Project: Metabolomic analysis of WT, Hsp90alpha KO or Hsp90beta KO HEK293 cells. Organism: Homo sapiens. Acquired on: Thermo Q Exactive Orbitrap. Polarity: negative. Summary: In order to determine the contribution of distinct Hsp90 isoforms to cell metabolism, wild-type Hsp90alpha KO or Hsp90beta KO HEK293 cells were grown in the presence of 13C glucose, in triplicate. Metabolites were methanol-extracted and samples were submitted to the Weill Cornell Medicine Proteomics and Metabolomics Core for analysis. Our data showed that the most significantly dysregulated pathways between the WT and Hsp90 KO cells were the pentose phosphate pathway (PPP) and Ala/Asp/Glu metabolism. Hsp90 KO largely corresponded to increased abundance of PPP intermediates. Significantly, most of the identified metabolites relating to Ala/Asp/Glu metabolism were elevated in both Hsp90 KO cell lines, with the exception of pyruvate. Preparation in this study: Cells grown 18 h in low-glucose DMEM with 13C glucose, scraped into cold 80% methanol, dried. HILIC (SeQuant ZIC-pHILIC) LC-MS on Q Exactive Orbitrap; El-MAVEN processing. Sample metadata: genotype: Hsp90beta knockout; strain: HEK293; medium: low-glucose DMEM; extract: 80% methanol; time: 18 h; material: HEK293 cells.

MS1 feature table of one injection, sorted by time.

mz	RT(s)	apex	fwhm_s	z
366.142	635	6.1e4	6	-
186.052	635	5.9e4	16	-
218.103	635	4.4e4	16	-
778.033	635	3.9e4	5	-
211.001	636	4.7e5	13	-
787.130	636	4.3e5	13	1
161.057	636	2.5e5	16	-
148.062	636	2.3e5	16	-
581.050	636	1.7e5	16	-
77.567	636	1.2e5	11	-
226.103	636	6.0e4	11	-
184.061	636	5.3e4	31	-
214.011	636	4.1e4	8	-
221.059	636	3.5e4	33	-
229.083	637	3.4e5	25	1
667.125	637	2.1e5	16	1
206.049	637	1.4e5	12	-
282.065	637	1.0e5	18	-
725.086	637	7.8e4	13	-
993.682	637	7.7e4	12	2
446.145	637	7.2e4	12	-
198.054	637	6.9e4	7	-
264.021	637	6.1e4	7	-
73.570	637	4.7e4	10	-
256.113	638	2.7e5	18	-
545.070	638	2.2e5	14	-
662.609	638	1.4e5	13	1
877.176	638	1.1e5	12	-
126.056	638	5.9e4	40	-
230.103	638	5.7e4	26	-
357.107	638	5.7e4	8	-
134.943	639	3.0e5	29	-
228.051	639	2.5e5	14	1
583.047	639	6.3e4	12	-
148.044	639	6.3e4	36	-
327.133	639	5.7e4	8	-
438.150	639	4.6e4	8	-
720.070	641	4.0e5	18	1
351.108	641	2.9e5	14	-
312.132	641	2.4e5	13	-
189.079	641	2.2e5	11	-
358.126	641	2.2e5	17	-
272.007	641	2.0e5	16	-
307.041	641	1.6e5	19	-
220.069	641	1.5e5	26	-
104.031	641	1.3e5	8	-
170.057	641	1.3e5	20	-
288.085	641	1.2e5	22	-
250.093	641	1.2e5	18	-
187.072	641	1.1e5	16	-
421.158	641	1.0e5	12	-
200.056	641	8.3e4	27	-
708.121	641	8.1e4	16	-
170.833	641	7.8e4	23	-
84.991	641	7.1e4	39	-
666.121	641	7.0e4	10	-
169.098	641	6.7e4	31	-
273.101	641	6.4e4	23	-
201.077	641	6.2e4	27	-
97.973	641	6.1e4	27	-
140.072	641	6.0e4	18	-
162.031	641	5.4e4	7	-
128.072	641	4.7e4	17	-
104.039	642	3.4e5	14	-
324.061	642	1.1e5	25	-
362.103	642	9.5e4	23	-
78.238	642	8.7e4	11	-
361.045	642	8.7e4	8	-
147.041	642	6.3e4	10	-
417.109	642	5.6e4	12	-
116.929	642	5.5e4	30	-
98.974	642	4.5e4	14	-
94.030	642	4.3e4	18	-
72.009	643	4.3e5	14	-
143.022	643	2.5e5	12	-
246.057	643	1.4e5	32	-
163.991	643	1.3e5	10	-
215.933	643	6.9e4	6	-
119.888	643	6.4e4	8	-
327.087	643	5.9e4	6	-
104.043	643	5.2e4	8	-
157.025	643	5.2e4	31	-
109.050	643	4.9e4	6	-
391.123	643	4.9e4	11	-
348.087	644	3.8e5	13	-
161.994	644	3.6e5	10	-
104.038	644	3.6e5	12	-
104.031	644	2.8e5	6	-
432.129	644	1.9e5	8	-
171.066	644	1.2e5	33	-
104.040	644	1.2e5	13	-
407.124	644	1.2e5	17	-
435.119	644	1.2e5	14	-
150.887	644	1.0e5	10	-
152.884	644	9.9e4	19	-
104.008	644	9.0e4	14	-
348.107	644	7.8e4	19	-
213.186	644	7.6e4	29	-
164.035	644	7.2e4	47	-
197.958	644	6.7e4	5	-
91.031	644	6.2e4	25	-
185.118	644	6.0e4	46	-
335.096	644	5.5e4	11	-
104.041	645	8.8e4	11	-
145.019	645	8.5e4	12	-
377.113	645	7.6e4	16	-
299.119	645	6.8e4	8	-
104.064	645	6.5e4	12	-
278.081	645	5.7e4	12	-
107.053	645	5.4e4	23	-
332.059	645	5.3e4	13	-
180.030	645	5.1e4	17	-
343.091	647	4.9e5	14	1
127.015	647	4.6e5	222	-
155.002	647	2.6e5	26	-
389.126	647	1.5e5	22	-
292.090	647	1.4e5	22	-
162.077	647	9.4e4	11	-
286.070	647	7.6e4	19	-
350.103	647	6.0e4	16	-
218.103	647	4.8e4	11	-
202.082	647	4.6e4	10	-
170.997	647	4.3e4	18	-
134.025	647	4.3e4	27	-
270.065	648	4.0e5	11	-
267.072	648	2.4e5	10	-
187.061	648	6.5e4	18	-
116.043	648	5.8e4	12	-
203.056	648	5.4e4	20	-
182.046	648	3.9e4	11	-
220.093	649	3.5e5	13	-
179.066	649	2.1e5	13	-
159.066	649	1.9e5	45	-
275.994	649	1.8e5	7	-
217.083	649	1.3e5	11	-
248.044	649	1.3e5	8	-
132.030	649	1.3e5	39	-
304.061	649	1.3e5	19	-
152.030	649	1.2e5	10	-
845.186	649	9.9e4	8	-
302.048	649	9.4e4	10	-
275.082	649	7.2e4	7	-
243.028	649	7.0e4	5	-
127.003	649	7.0e4	15	-
277.071	649	6.9e4	5	-
175.085	649	6.3e4	6	-
448.168	649	6.3e4	5	-
198.108	649	6.1e4	5	-
118.970	649	5.9e4	15	-
199.072	649	5.5e4	6	-
294.087	649	5.4e4	17	-
299.038	649	4.6e4	5	-
526.157	649	4.1e4	7	-
272.054	650	3.8e5	7	-
280.071	650	3.7e5	7	-
272.108	650	3.5e5	13	-
118.042	650	3.2e5	8	-
286.060	650	2.5e5	13	-
459.060	650	2.3e5	9	-
461.057	650	1.9e5	8	-
642.132	650	1.6e5	11	-
241.094	650	1.6e5	7	-
202.072	650	1.4e5	12	-
244.104	650	1.2e5	7	-
274.051	650	1.1e5	7	-
275.089	650	1.1e5	11	-
249.055	650	8.9e4	11	-
291.130	650	5.9e4	12	-
165.067	650	4.7e4	28	-
150.020	650	4.2e4	35	-
173.996	650	4.1e4	12	-
351.072	651	2.7e5	15	1
266.088	651	1.4e5	15	-
644.129	651	8.7e4	6	-
179.035	651	8.1e4	52	-
117.075	651	5.7e4	22	-
113.989	651	5.1e4	13	-
169.025	651	4.9e4	43	-
168.035	653	2.5e5	7	-
192.018	653	1.2e5	15	-
299.101	653	9.5e4	17	-
349.066	653	8.0e4	11	-
220.887	653	5.6e4	23	-
161.036	653	4.7e4	11	-
155.035	653	4.6e4	12	-
91.031	653	4.5e4	6	-
140.994	653	4.3e4	13	-
143.108	654	3.1e5	40	-
184.151	654	6.2e4	6	-
825.205	654	5.9e4	9	-
212.075	654	4.8e4	23	-
152.047	654	4.3e4	9	-
90.011	654	4.0e4	9	-
70.470	655	9.0e4	11	-
169.062	655	7.3e4	25	-
150.002	655	6.8e4	47	-
260.125	655	6.6e4	11	-
332.352	655	6.4e4	7	-
173.118	655	5.7e4	16	-
239.129	655	5.3e4	11	-
254.012	656	5.6e5	14	-
201.071	656	5.1e5	19	-
256.009	656	4.1e5	14	-
287.101	656	2.4e5	12	-
986.301	656	1.5e5	11	1
950.323	656	9.1e4	8	-
200.068	656	8.1e4	21	-
130.060	656	7.5e4	8	-
245.054	656	7.0e4	16	-
158.127	656	5.4e4	13	-
213.026	656	5.4e4	19	-
141.056	656	5.1e4	19	-
217.951	656	4.7e4	8	-
803.224	657	4.6e5	11	1
242.090	657	3.2e5	11	-
219.033	657	1.6e5	13	-
441.072	657	1.4e5	11	-
280.036	657	1.2e5	19	-
220.021	657	1.1e5	8	-
167.035	657	6.8e4	7	-
324.083	657	6.6e4	9	-
168.100	657	6.5e4	9	-
284.267	657	5.9e4	32	-
99.045	657	5.8e4	38	-
241.217	657	5.6e4	24	-
100.040	657	3.4e4	13	-
169.040	659	2.8e5	14	-
767.247	659	2.5e5	12	1
257.091	659	2.3e5	13	-
624.144	659	1.5e5	11	-
155.071	659	1.0e5	51	-
95.961	659	9.3e4	11	-
258.006	659	8.7e4	8	-
90.516	659	7.9e4	8	-
529.122	659	7.0e4	7	-
101.741	659	6.7e4	6	-
311.100	659	6.4e4	7	-
110.036	659	6.3e4	19	-
109.977	659	6.2e4	13	-
162.056	659	5.8e4	14	-
221.030	659	3.8e4	11	-
243.077	660	3.8e5	11	-
411.130	660	1.2e5	7	-
115.076	660	1.1e5	30	-
129.031	660	7.3e4	43	-
159.103	660	6.7e4	26	-
225.064	660	5.7e4	9	-
137.998	660	3.7e4	5	-
163.040	660	3.5e4	9	-
243.098	661	2.7e5	16	-
891.270	661	2.7e5	12	1
608.215	661	1.7e5	11	1
229.060	661	7.9e4	6	-
270.102	661	7.5e4	21	-
140.868	661	7.5e4	7	-
171.981	661	7.2e4	15	-
121.031	661	4.3e4	23	-
708.194	662	4.6e5	12	-
337.094	662	3.4e5	12	-
155.002	662	3.3e5	11	-
99.009	662	1.8e5	86	-
116.972	662	1.5e5	44	-
710.192	662	1.5e5	11	-
133.014	662	1.4e5	7	-
168.031	662	1.3e5	12	-
242.177	662	1.1e5	9	-
182.059	662	1.1e5	15	-
855.291	662	1.0e5	6	-
440.078	662	9.6e4	14	-
112.373	662	8.2e4	12	-
203.912	662	7.9e4	7	-
673.220	662	7.9e4	9	-
509.810	662	6.9e4	7	-
196.242	662	3.8e4	7	-
76.521	663	4.4e5	6	-
130.060	663	1.1e5	23	-
155.010	663	7.6e4	8	-
121.631	663	6.3e4	5	-
83.386	663	4.7e4	5	-
78.368	663	4.6e4	5	-
87.055	663	4.4e4	9	-
153.056	663	3.8e4	13	-
127.015	664	5.3e5	399	-
168.051	664	3.2e5	9	-
131.448	664	1.4e5	5	-
893.267	664	1.3e5	12	-
143.046	664	1.2e5	16	-
84.852	664	1.2e5	6	-
254.068	664	1.1e5	11	-
334.126	664	1.1e5	14	-
241.982	664	9.0e4	5	-
160.007	664	8.2e4	12	-
250.103	664	6.9e4	9	-
130.014	664	4.4e4	19	-
672.215	666	2.9e5	14	-
241.012	666	1.6e5	14	-
399.261	666	1.6e5	8	-
112.040	666	1.5e5	59	-
99.818	666	1.3e5	5	-
709.196	666	1.2e5	11	-
256.236	666	1.2e5	14	-
97.168	666	1.1e5	8	-
155.825	666	8.7e4	6	-
140.046	666	8.1e4	8	-
107.074	666	4.7e4	5	-
76.521	667	4.8e5	5	-
525.119	667	4.2e5	14	1
979.317	667	3.7e5	13	1
304.061	667	2.0e5	14	-
87.011	667	1.7e5	7	-
342.053	667	1.4e5	8	-
254.078	667	1.3e5	15	-
344.050	667	9.3e4	11	-
723.564	667	4.7e4	6	-
153.067	667	3.4e4	11	-
181.062	667	3.4e4	15	-
247.032	668	3.6e5	15	-
187.097	668	1.3e5	11	-
185.057	668	7.8e4	14	-
210.088	668	7.5e4	11	-
818.221	668	7.4e4	23	-
116.751	668	7.1e4	5	-
138.031	668	6.0e4	7	-
197.056	668	3.9e4	18	-
644.182	668	3.9e4	9	-
155.002	669	3.2e5	5	-
157.087	669	2.5e5	422	-
338.066	669	1.4e5	31	-
491.149	669	1.3e5	14	-
305.069	669	1.3e5	13	-
173.082	669	8.8e4	11	-
161.035	669	7.4e4	12	-
108.867	669	6.6e4	5	-
228.099	669	4.3e4	13	-
288.066	670	3.5e5	16	-
201.026	670	1.8e5	19	-
83.025	670	1.3e5	9	-
295.093	670	8.1e4	14	-
76.521	671	5.3e5	8	-
548.155	671	1.5e5	7	-
250.093	671	8.0e4	16	-
102.028	671	7.7e4	18	-
920.264	671	4.1e4	9	-
365.088	673	2.3e5	9	-
127.020	673	2.0e5	7	-
403.059	673	1.3e5	6	-
169.087	673	1.1e5	12	-
280.104	673	8.2e4	14	-
87.045	673	4.8e4	18	-
155.002	674	4.4e5	13	-
85.203	674	2.2e5	5	-
270.076	674	1.5e5	11	-
819.275	674	1.3e5	8	-
131.091	674	1.2e5	32	-
128.040	674	1.1e5	6	-
146.025	675	2.0e5	7	-
154.087	675	1.3e5	7	-
91.031	675	1.2e5	11	-
141.056	675	1.0e5	12	-
367.085	675	7.7e4	5	-
136.985	675	7.3e4	12	-
184.038	675	5.6e4	13	-
146.055	676	4.7e5	12	-
115.076	676	1.2e5	12	-
143.046	676	1.2e5	6	-
206.001	676	1.2e5	16	-
301.080	676	6.1e4	18	-
140.072	676	4.9e4	32	-
659.237	677	2.0e5	12	-
343.091	677	1.2e5	11	-
478.171	677	1.1e5	12	-
244.014	677	6.5e4	12	-
76.148	677	3.4e4	8	-
331.118	678	3.5e5	15	1
228.049	678	2.8e5	21	-
635.147	678	1.6e5	24	-
81.119	678	1.3e5	4	-
80.258	678	9.2e4	5	-
100.040	678	4.8e4	8	-
386.003	678	4.2e4	7	-
84.325	678	4.2e4	9	-
84.760	678	4.1e4	8	-
229.083	680	3.5e5	14	-
168.028	680	2.3e5	18	-
193.035	680	2.1e5	25	-
103.059	680	2.0e5	15	-
416.141	680	1.7e5	9	-
431.091	680	1.5e5	20	-
81.121	680	1.2e5	8	-
782.243	680	1.0e5	9	-
599.167	681	4.8e5	14	-
476.165	681	4.8e5	12	1
145.998	681	3.8e5	9	-
314.119	681	3.0e5	11	-
321.087	681	2.5e5	35	-
171.139	681	2.2e5	416	-
475.111	681	2.0e5	16	-
593.146	681	1.7e5	13	-
129.092	681	1.4e5	11	-
511.124	681	1.4e5	15	-
